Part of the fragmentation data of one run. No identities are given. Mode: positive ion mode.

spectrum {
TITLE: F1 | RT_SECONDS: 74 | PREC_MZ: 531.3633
152.058[15%]
153.060[3%]
248.079[4%]
266.088[100%]
267.091[20%]
}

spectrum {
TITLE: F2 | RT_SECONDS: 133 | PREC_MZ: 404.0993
185.165[29%]
226.120[36%]
295.856[29%]
302.841[100%]
303.174[54%]
327.948[45%]
333.179[65%]
344.221[31%]
347.189[35%]
355.162[32%]
394.893[39%]
395.225[65%]
402.210[46%]
}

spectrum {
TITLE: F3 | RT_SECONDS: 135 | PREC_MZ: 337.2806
163.052[7%]
173.129[4%]
177.069[4%]
177.102[9%]
204.134[4%]
205.097[100%]
206.099[14%]
214.801[4%]
244.131[3%]
249.154[4%]
261.154[8%]
262.158[3%]
295.858[3%]
302.839[8%]
315.857[3%]
327.950[6%]
333.190[3%]
}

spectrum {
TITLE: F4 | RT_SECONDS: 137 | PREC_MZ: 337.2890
173.126[3%]
177.068[4%]
177.103[5%]
205.097[100%]
206.101[12%]
321.195[4%]
327.954[4%]
}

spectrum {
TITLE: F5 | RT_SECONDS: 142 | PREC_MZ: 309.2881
163.050[8%]
173.129[5%]
177.066[5%]
177.103[10%]
183.112[3%]
187.108[5%]
201.126[3%]
204.136[9%]
205.097[100%]
205.133[3%]
206.101[11%]
}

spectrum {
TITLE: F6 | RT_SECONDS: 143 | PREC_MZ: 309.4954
163.049[8%]
173.130[5%]
177.066[3%]
177.101[7%]
187.107[4%]
204.135[9%]
205.097[100%]
205.139[3%]
206.101[11%]
}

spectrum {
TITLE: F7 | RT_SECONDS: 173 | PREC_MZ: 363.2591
185.098[9%]
187.091[4%]
244.020[4%]
269.040[4%]
270.053[5%]
271.060[13%]
277.189[100%]
277.690[31%]
278.194[5%]
301.015[4%]
314.693[8%]
319.115[5%]
333.087[8%]
333.862[4%]
334.091[7%]
340.040[6%]
340.861[4%]
341.190[6%]
341.217[3%]
349.063[5%]
}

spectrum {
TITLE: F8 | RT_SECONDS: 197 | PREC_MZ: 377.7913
172.087[4%]
198.067[5%]
200.082[5%]
213.124[2%]
239.150[2%]
243.088[100%]
244.091[14%]
245.093[3%]
359.135[6%]
360.139[2%]
}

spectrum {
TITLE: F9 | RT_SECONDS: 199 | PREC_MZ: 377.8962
172.088[5%]
198.065[6%]
200.081[5%]
201.085[2%]
243.088[100%]
244.092[21%]
316.132[2%]
341.122[2%]
359.135[11%]
360.136[2%]
}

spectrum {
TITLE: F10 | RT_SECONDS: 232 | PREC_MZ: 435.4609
189.123[17%]
199.145[6%]
213.123[3%]
219.149[100%]
220.152[14%]
247.144[61%]
248.147[8%]
279.176[4%]
343.190[3%]
359.874[3%]
370.881[6%]
409.210[3%]
425.737[3%]
}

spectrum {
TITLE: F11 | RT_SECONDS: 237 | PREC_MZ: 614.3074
185.166[41%]
213.160[72%]
216.098[58%]
228.134[29%]
241.082[23%]
258.109[66%]
259.092[64%]
260.095[15%]
276.119[38%]
295.139[65%]
299.208[21%]
300.191[15%]
313.150[90%]
314.154[16%]
317.220[27%]
329.182[57%]
375.186[19%]
384.223[20%]
400.255[18%]
410.239[47%]
412.219[58%]
428.250[100%]
429.250[27%]
442.267[17%]
513.336[21%]
540.275[49%]
541.332[85%]
542.334[27%]
}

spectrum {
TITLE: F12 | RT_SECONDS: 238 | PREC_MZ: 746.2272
195.079[8%]
201.087[8%]
213.086[14%]
215.103[8%]
218.114[14%]
226.118[33%]
269.121[10%]
278.113[10%]
298.139[19%]
299.141[8%]
299.171[18%]
310.177[17%]
315.166[100%]
316.171[26%]
326.168[10%]
328.186[11%]
340.159[12%]
400.221[13%]
412.176[8%]
429.210[14%]
518.258[7%]
526.282[9%]
556.267[12%]
574.279[10%]
575.280[8%]
603.279[15%]
691.320[10%]
737.354[7%]
}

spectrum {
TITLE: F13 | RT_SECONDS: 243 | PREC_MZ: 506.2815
161.092[5%]
171.114[10%]
171.150[3%]
172.116[3%]
199.144[3%]
215.136[2%]
219.149[88%]
220.152[11%]
242.149[3%]
247.144[100%]
248.147[16%]
260.161[23%]
261.164[5%]
270.181[3%]
273.160[3%]
301.192[3%]
318.180[2%]
346.211[26%]
347.214[6%]
389.256[2%]
390.259[3%]
417.249[5%]
}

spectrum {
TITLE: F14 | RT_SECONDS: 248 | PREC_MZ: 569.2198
199.108[16%]
227.103[27%]
239.114[13%]
242.149[5%]
248.114[6%]
249.098[8%]
257.124[39%]
259.092[10%]
350.145[5%]
356.145[41%]
357.146[8%]
358.159[11%]
367.171[9%]
368.157[13%]
385.183[16%]
417.211[11%]
417.713[6%]
426.217[9%]
426.718[6%]
427.218[9%]
455.213[24%]
456.218[5%]
467.736[25%]
468.233[11%]
476.740[100%]
477.241[57%]
477.743[17%]
498.267[12%]
}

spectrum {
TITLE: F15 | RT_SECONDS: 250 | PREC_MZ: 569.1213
185.129[6%]
199.108[13%]
227.103[17%]
239.115[10%]
249.098[11%]
257.124[20%]
259.091[7%]
345.864[5%]
350.144[5%]
356.145[36%]
357.147[6%]
358.161[8%]
367.172[10%]
368.156[12%]
377.247[8%]
379.209[5%]
385.182[11%]
417.211[10%]
417.714[5%]
426.218[9%]
427.217[7%]
455.214[26%]
467.734[20%]
468.235[11%]
476.740[100%]
477.242[41%]
477.743[13%]
498.265[11%]
}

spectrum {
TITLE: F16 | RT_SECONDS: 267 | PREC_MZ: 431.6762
159.075[8%]
185.131[6%]
200.101[5%]
201.087[12%]
217.132[7%]
218.112[7%]
224.104[21%]
241.131[6%]
242.115[37%]
271.060[100%]
272.063[20%]
278.149[10%]
295.139[10%]
313.150[14%]
314.154[8%]
327.203[9%]
328.185[5%]
330.178[6%]
332.200[7%]
333.168[10%]
337.700[7%]
352.167[9%]
387.702[5%]
389.180[6%]
399.252[6%]
408.220[6%]
420.714[6%]
426.235[6%]
}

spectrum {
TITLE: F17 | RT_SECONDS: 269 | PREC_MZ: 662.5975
177.087[2%]
185.129[4%]
217.132[3%]
234.108[4%]
242.114[4%]
245.129[3%]
302.152[2%]
313.151[11%]
331.161[100%]
332.164[17%]
332.197[2%]
333.168[2%]
374.870[3%]
375.200[3%]
389.182[2%]
429.249[3%]
460.216[3%]
478.229[22%]
479.232[8%]
486.272[2%]
544.764[2%]
573.303[2%]
613.389[6%]
}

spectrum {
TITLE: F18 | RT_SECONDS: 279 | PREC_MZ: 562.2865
172.109[5%]
187.108[100%]
188.111[6%]
201.124[10%]
217.135[8%]
227.176[6%]
229.118[29%]
230.121[5%]
245.130[8%]
263.137[5%]
319.176[6%]
330.181[9%]
334.176[32%]
335.179[13%]
376.187[6%]
}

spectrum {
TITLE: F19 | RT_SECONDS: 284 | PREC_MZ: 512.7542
185.128[3%]
199.180[39%]
200.184[5%]
213.161[2%]
215.138[8%]
216.139[2%]
217.194[3%]
227.176[88%]
228.180[8%]
235.208[3%]
253.213[4%]
283.144[5%]
284.144[4%]
284.198[8%]
285.201[3%]
286.176[5%]
298.212[100%]
299.215[14%]
300.215[5%]
311.140[4%]
369.286[13%]
370.288[4%]
397.279[11%]
398.283[2%]
}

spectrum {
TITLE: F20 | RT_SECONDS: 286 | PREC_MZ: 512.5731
171.114[3%]
185.128[4%]
199.181[35%]
200.185[4%]
213.163[2%]
215.139[7%]
227.176[82%]
228.179[14%]
229.180[2%]
284.197[4%]
298.213[100%]
299.215[17%]
300.219[2%]
369.286[13%]
370.288[5%]
397.281[9%]
398.283[3%]
466.250[2%]
490.758[2%]
}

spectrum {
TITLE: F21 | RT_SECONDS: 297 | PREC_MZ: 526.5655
191.119[28%]
199.108[23%]
201.088[11%]
219.114[14%]
227.102[75%]
228.105[11%]
233.165[7%]
242.186[17%]
249.123[18%]
277.119[18%]
347.193[41%]
358.706[9%]
363.694[11%]
372.699[24%]
373.201[8%]
374.171[90%]
375.173[16%]
381.706[7%]
408.220[7%]
416.906[8%]
417.223[100%]
417.725[48%]
418.226[22%]
459.259[9%]
460.274[14%]
487.254[19%]
488.258[8%]
518.296[13%]
}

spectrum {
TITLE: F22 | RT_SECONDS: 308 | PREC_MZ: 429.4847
185.104[23%]
195.113[9%]
212.141[9%]
213.123[65%]
214.125[9%]
217.134[70%]
218.137[9%]
237.135[15%]
238.138[9%]
245.128[21%]
254.161[100%]
255.143[6%]
255.166[7%]
272.170[6%]
307.176[6%]
352.197[14%]
359.207[5%]
369.225[30%]
370.227[5%]
383.217[7%]
384.200[6%]
387.925[5%]
401.229[21%]
417.238[7%]
}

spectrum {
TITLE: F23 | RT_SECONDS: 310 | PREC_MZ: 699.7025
157.134[7%]
185.129[10%]
199.107[10%]
227.103[21%]
356.145[26%]
357.148[7%]
417.214[9%]
429.238[17%]
455.211[18%]
467.734[13%]
468.236[10%]
479.729[8%]
518.234[19%]
536.274[82%]
536.776[56%]
537.278[15%]
537.776[7%]
541.271[14%]
541.767[8%]
568.293[8%]
598.290[8%]
598.785[16%]
607.296[100%]
607.797[61%]
608.300[19%]
609.810[32%]
610.312[17%]
646.295[9%]
}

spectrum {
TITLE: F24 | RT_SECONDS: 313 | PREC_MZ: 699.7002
185.130[9%]
227.102[7%]
332.196[5%]
356.146[16%]
455.214[7%]
467.732[7%]
468.237[8%]
518.234[5%]
527.766[6%]
531.261[5%]
532.259[5%]
536.275[100%]
536.775[40%]
537.277[15%]
541.270[6%]
541.770[6%]
554.786[8%]
555.287[11%]
572.346[13%]
598.289[9%]
598.790[13%]
607.296[75%]
607.797[52%]
608.296[11%]
609.808[24%]
610.311[12%]
610.813[6%]
646.289[5%]
}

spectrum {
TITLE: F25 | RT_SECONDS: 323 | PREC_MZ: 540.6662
171.150[4%]
185.165[26%]
186.168[2%]
199.144[4%]
199.180[12%]
213.160[100%]
214.163[13%]
215.140[6%]
227.176[50%]
228.179[7%]
229.155[20%]
230.157[3%]
267.207[4%]
281.222[3%]
312.228[91%]
313.230[15%]
314.233[3%]
326.244[38%]
327.247[8%]
328.223[3%]
397.318[7%]
398.319[3%]
415.740[2%]
425.312[8%]
426.314[3%]
}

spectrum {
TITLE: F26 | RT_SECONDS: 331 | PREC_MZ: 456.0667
185.166[4%]
199.181[90%]
200.183[8%]
213.160[8%]
227.176[100%]
228.180[13%]
229.154[27%]
230.157[5%]
231.170[18%]
232.174[2%]
340.258[4%]
341.270[2%]
}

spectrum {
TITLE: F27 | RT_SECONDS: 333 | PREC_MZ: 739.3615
199.181[17%]
227.103[15%]
227.175[37%]
228.134[16%]
257.123[23%]
271.178[11%]
299.170[57%]
327.165[11%]
341.218[72%]
342.220[15%]
356.145[32%]
367.171[13%]
368.154[15%]
373.165[12%]
384.260[22%]
385.182[15%]
412.254[100%]
413.257[19%]
455.212[37%]
476.742[33%]
477.242[13%]
497.347[12%]
498.266[16%]
525.338[38%]
533.280[13%]
568.295[20%]
682.857[11%]
696.351[12%]
}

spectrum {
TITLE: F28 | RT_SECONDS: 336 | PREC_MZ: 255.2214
171.081[4%]
181.065[19%]
182.071[3%]
184.051[4%]
197.059[4%]
198.067[3%]
199.076[100%]
200.079[14%]
209.061[7%]
210.067[5%]
227.070[74%]
228.074[10%]
237.055[37%]
238.057[6%]
}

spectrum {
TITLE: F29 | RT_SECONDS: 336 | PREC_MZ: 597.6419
199.076[3%]
199.180[7%]
213.160[8%]
215.140[10%]
225.160[8%]
227.070[5%]
227.176[7%]
255.066[48%]
256.068[10%]
256.165[10%]
270.181[100%]
271.185[14%]
272.186[4%]
324.227[4%]
326.242[7%]
341.253[10%]
355.270[18%]
356.274[7%]
369.248[23%]
370.252[6%]
383.265[53%]
384.265[9%]
437.312[4%]
454.337[12%]
455.346[4%]
482.334[20%]
483.336[6%]
}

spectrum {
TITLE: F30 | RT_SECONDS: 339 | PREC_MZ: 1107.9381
163.060[8%]
237.184[6%]
259.082[9%]
285.059[5%]
295.102[8%]
321.080[9%]
339.092[8%]
381.313[8%]
403.334[7%]
421.346[63%]
422.349[20%]
423.359[6%]
439.356[100%]
440.359[32%]
441.364[8%]
457.366[40%]
458.369[14%]
553.384[6%]
554.389[6%]
571.397[8%]
572.402[6%]
589.408[4%]
597.378[10%]
615.388[8%]
616.393[7%]
633.396[8%]
634.399[5%]
813.463[4%]
}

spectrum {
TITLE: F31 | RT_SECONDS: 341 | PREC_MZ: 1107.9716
259.080[10%]
295.102[11%]
321.084[9%]
339.092[7%]
409.346[8%]
421.345[61%]
422.348[23%]
423.357[8%]
437.342[8%]
439.356[100%]
440.360[39%]
441.362[7%]
457.367[38%]
458.369[19%]
507.558[7%]
571.401[10%]
589.411[7%]
597.375[10%]
615.388[12%]
616.388[8%]
651.408[6%]
752.855[8%]
762.381[8%]
762.710[8%]
763.382[7%]
800.352[7%]
813.455[7%]
975.516[7%]
}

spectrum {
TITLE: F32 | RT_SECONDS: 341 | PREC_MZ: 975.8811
145.051[5%]
163.060[8%]
177.040[5%]
205.162[5%]
217.193[5%]
219.173[5%]
233.190[5%]
263.200[7%]
321.081[8%]
321.152[5%]
323.136[6%]
331.261[7%]
339.092[7%]
381.315[6%]
399.324[7%]
421.346[25%]
422.347[16%]
427.355[8%]
439.356[92%]
440.359[22%]
441.362[7%]
457.367[100%]
458.369[33%]
459.373[8%]
597.375[7%]
615.388[17%]
616.389[10%]
633.401[9%]
}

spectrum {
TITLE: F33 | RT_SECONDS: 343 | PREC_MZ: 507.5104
217.134[67%]
218.138[7%]
235.106[5%]
245.128[100%]
246.132[20%]
263.140[35%]
264.142[6%]
360.192[20%]
361.192[5%]
392.196[21%]
393.199[8%]
427.855[8%]
489.917[6%]
500.216[5%]
}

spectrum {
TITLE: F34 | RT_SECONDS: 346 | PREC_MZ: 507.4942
217.133[60%]
218.137[10%]
219.143[3%]
245.128[100%]
246.132[15%]
263.139[31%]
264.143[5%]
360.191[25%]
361.192[5%]
392.196[19%]
393.199[6%]
410.208[3%]
501.548[4%]
501.883[3%]
502.216[4%]
502.547[3%]
}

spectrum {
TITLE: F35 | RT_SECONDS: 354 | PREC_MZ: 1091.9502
159.028[4%]
273.098[4%]
305.088[10%]
306.088[4%]
309.119[4%]
321.080[4%]
339.092[6%]
381.315[9%]
403.335[6%]
409.344[5%]
421.346[59%]
422.349[19%]
423.357[8%]
424.361[4%]
439.356[100%]
440.360[29%]
441.362[8%]
457.367[23%]
458.369[8%]
553.384[8%]
571.397[6%]
572.402[5%]
589.407[8%]
597.377[8%]
598.381[5%]
615.389[10%]
616.386[5%]
634.395[6%]
}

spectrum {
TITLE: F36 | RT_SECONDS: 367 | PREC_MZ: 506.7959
189.088[65%]
197.129[33%]
198.112[48%]
212.104[74%]
212.139[52%]
214.155[31%]
215.997[100%]
217.082[77%]
217.995[53%]
229.081[27%]
230.113[33%]
243.992[66%]
245.989[38%]
262.003[34%]
280.165[31%]
283.987[42%]
286.104[53%]
301.013[26%]
312.120[33%]
317.144[47%]
323.172[25%]
330.129[33%]
358.209[26%]
387.152[28%]
425.285[83%]
426.289[27%]
427.227[30%]
445.240[54%]
}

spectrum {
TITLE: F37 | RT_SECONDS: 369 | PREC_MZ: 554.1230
176.107[21%]
187.145[23%]
215.140[36%]
221.128[75%]
222.131[10%]
227.114[100%]
228.116[17%]
231.113[28%]
243.134[44%]
249.099[16%]
249.123[45%]
250.128[13%]
261.159[10%]
267.108[32%]
277.118[24%]
338.146[25%]
344.193[20%]
356.155[52%]
357.158[12%]
380.193[11%]
390.201[25%]
429.724[10%]
469.238[20%]
506.222[47%]
506.556[31%]
506.887[56%]
507.222[44%]
507.555[20%]
}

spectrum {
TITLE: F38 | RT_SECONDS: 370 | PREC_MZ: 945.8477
163.060[10%]
221.131[5%]
233.191[5%]
245.192[5%]
313.254[6%]
381.313[9%]
382.315[9%]
403.336[9%]
404.343[5%]
409.348[8%]
421.346[80%]
422.350[36%]
423.361[16%]
439.356[100%]
440.359[35%]
441.368[9%]
457.365[24%]
458.371[7%]
571.401[11%]
572.399[6%]
590.409[5%]
597.378[7%]
599.387[6%]
615.387[8%]
633.394[5%]
745.353[7%]
746.363[5%]
759.827[5%]
}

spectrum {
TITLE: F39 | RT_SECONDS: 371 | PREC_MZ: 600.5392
213.123[20%]
214.128[4%]
457.740[8%]
458.487[5%]
506.222[17%]
506.556[13%]
506.889[10%]
507.217[7%]
521.945[6%]
546.196[5%]
550.325[6%]
550.828[7%]
553.779[100%]
554.281[50%]
554.782[23%]
555.280[4%]
}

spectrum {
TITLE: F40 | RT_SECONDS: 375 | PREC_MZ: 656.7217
187.145[12%]
215.139[49%]
216.142[9%]
221.128[38%]
222.132[8%]
231.113[83%]
232.116[15%]
243.134[75%]
244.136[10%]
249.123[75%]
250.127[16%]
277.118[92%]
278.120[16%]
295.129[49%]
296.132[13%]
344.196[100%]
345.200[22%]
362.207[26%]
390.202[10%]
408.213[36%]
463.254[25%]
464.258[9%]
473.238[11%]
491.250[43%]
492.252[11%]
509.259[9%]
550.821[8%]
638.320[8%]
}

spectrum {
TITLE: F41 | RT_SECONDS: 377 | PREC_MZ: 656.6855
215.139[37%]
221.129[46%]
222.132[10%]
231.113[99%]
232.115[15%]
243.134[78%]
244.135[12%]
249.123[85%]
250.127[13%]
277.118[100%]
278.120[21%]
295.129[40%]
316.198[9%]
344.196[97%]
345.199[22%]
362.206[25%]
390.200[9%]
408.213[28%]
463.254[22%]
473.233[10%]
491.249[44%]
492.253[18%]
506.893[25%]
507.226[21%]
507.559[40%]
507.894[20%]
508.225[10%]
509.262[14%]
}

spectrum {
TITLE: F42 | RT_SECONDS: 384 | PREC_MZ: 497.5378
153.128[3%]
163.148[4%]
167.144[4%]
177.164[3%]
184.074[4%]
185.153[3%]
191.179[4%]
219.211[55%]
220.214[14%]
227.164[6%]
229.180[41%]
230.185[7%]
237.221[100%]
238.224[20%]
241.179[7%]
243.195[18%]
244.197[5%]
245.174[4%]
255.232[34%]
256.236[10%]
259.191[11%]
267.233[4%]
311.258[69%]
312.260[13%]
329.268[68%]
330.272[14%]
331.272[5%]
347.278[10%]
}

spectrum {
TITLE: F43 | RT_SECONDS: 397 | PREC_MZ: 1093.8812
213.075[7%]
239.090[30%]
245.102[16%]
253.108[27%]
257.102[46%]
258.105[7%]
271.118[98%]
275.113[16%]
289.129[37%]
290.131[12%]
293.122[32%]
307.139[59%]
307.174[11%]
308.139[7%]
308.179[8%]
321.154[100%]
321.188[19%]
322.157[25%]
322.192[7%]
381.154[9%]
399.163[15%]
403.163[7%]
417.175[11%]
431.191[11%]
449.206[6%]
453.196[30%]
454.200[7%]
467.211[9%]
}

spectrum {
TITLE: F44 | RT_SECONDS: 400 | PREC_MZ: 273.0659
165.017[2%]
187.075[2%]
197.059[4%]
215.071[23%]
216.074[4%]
225.054[3%]
229.048[2%]
243.065[21%]
244.068[5%]
253.050[10%]
254.052[3%]
271.060[100%]
273.064[3%]
}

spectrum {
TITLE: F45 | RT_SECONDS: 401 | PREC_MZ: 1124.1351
161.080[12%]
161.118[8%]
271.118[20%]
272.121[6%]
273.095[8%]
285.132[12%]
289.128[16%]
303.141[11%]
321.154[100%]
321.191[24%]
322.159[12%]
322.194[9%]
323.132[60%]
324.137[8%]
325.111[5%]
392.416[5%]
423.358[9%]
451.175[6%]
481.225[7%]
483.207[11%]
575.230[5%]
604.303[17%]
604.639[10%]
604.974[7%]
605.304[7%]
669.368[8%]
888.078[6%]
889.958[5%]
}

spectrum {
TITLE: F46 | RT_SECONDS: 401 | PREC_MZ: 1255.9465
217.195[10%]
271.117[23%]
273.096[17%]
275.112[20%]
293.123[18%]
305.087[14%]
309.117[34%]
321.153[100%]
321.191[27%]
322.157[22%]
323.098[12%]
323.133[68%]
324.137[12%]
339.091[9%]
405.350[20%]
406.353[11%]
423.362[74%]
424.364[38%]
441.372[50%]
442.375[26%]
443.379[10%]
455.173[14%]
481.225[8%]
483.207[28%]
484.210[16%]
599.392[25%]
600.398[14%]
617.401[12%]
}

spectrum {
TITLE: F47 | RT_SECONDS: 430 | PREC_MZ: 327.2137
208.984[8%]
209.992[7%]
210.997[4%]
235.000[9%]
237.015[4%]
273.051[9%]
291.062[100%]
292.065[12%]
293.057[10%]
309.072[19%]
327.213[8%]
}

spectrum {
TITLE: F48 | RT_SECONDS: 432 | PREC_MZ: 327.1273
208.983[8%]
209.992[5%]
235.001[6%]
237.015[10%]
273.053[11%]
291.062[100%]
292.065[20%]
293.059[7%]
309.073[23%]
}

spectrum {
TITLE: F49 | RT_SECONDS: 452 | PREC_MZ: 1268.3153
161.081[7%]
239.092[5%]
253.107[23%]
257.100[5%]
271.117[43%]
272.123[8%]
289.128[13%]
290.131[4%]
303.144[10%]
307.139[26%]
308.142[9%]
321.154[100%]
321.191[32%]
322.156[14%]
323.133[9%]
323.160[4%]
337.148[6%]
349.221[7%]
431.193[12%]
432.192[5%]
467.209[13%]
469.191[5%]
481.224[9%]
481.263[7%]
591.261[5%]
816.738[5%]
1095.495[4%]
1132.580[5%]
}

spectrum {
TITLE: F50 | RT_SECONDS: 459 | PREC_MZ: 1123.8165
171.138[16%]
177.077[13%]
221.078[10%]
239.091[25%]
245.102[16%]
253.107[31%]
257.102[32%]
271.117[83%]
272.121[18%]
275.113[12%]
289.127[43%]
290.130[11%]
293.123[19%]
303.144[14%]
307.139[43%]
308.141[12%]
321.154[100%]
321.192[9%]
322.156[22%]
335.206[17%]
337.149[30%]
337.186[23%]
349.221[10%]
417.175[11%]
431.191[15%]
432.195[10%]
453.196[27%]
467.212[9%]
}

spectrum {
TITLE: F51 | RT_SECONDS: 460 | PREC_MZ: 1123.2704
161.082[17%]
189.149[12%]
239.092[31%]
245.101[16%]
253.107[31%]
254.111[10%]
257.101[16%]
269.102[14%]
271.118[85%]
272.121[18%]
287.112[15%]
289.128[41%]
293.120[12%]
307.139[60%]
321.154[100%]
321.190[29%]
322.160[16%]
323.133[10%]
337.149[67%]
337.186[10%]
399.163[13%]
417.174[12%]
431.191[15%]
453.195[14%]
467.211[20%]
483.205[10%]
957.507[20%]
958.501[21%]
}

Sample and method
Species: Sorangium cellulosum
Mass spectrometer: maXis 4G
This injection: method: SPL-MS2; medium: A medium; strain: So ce38; extract: culture extract
Dataset: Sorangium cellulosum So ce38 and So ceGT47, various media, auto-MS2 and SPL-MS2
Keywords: myxobacteria, Sorangium cellulosum, SPL-MS2
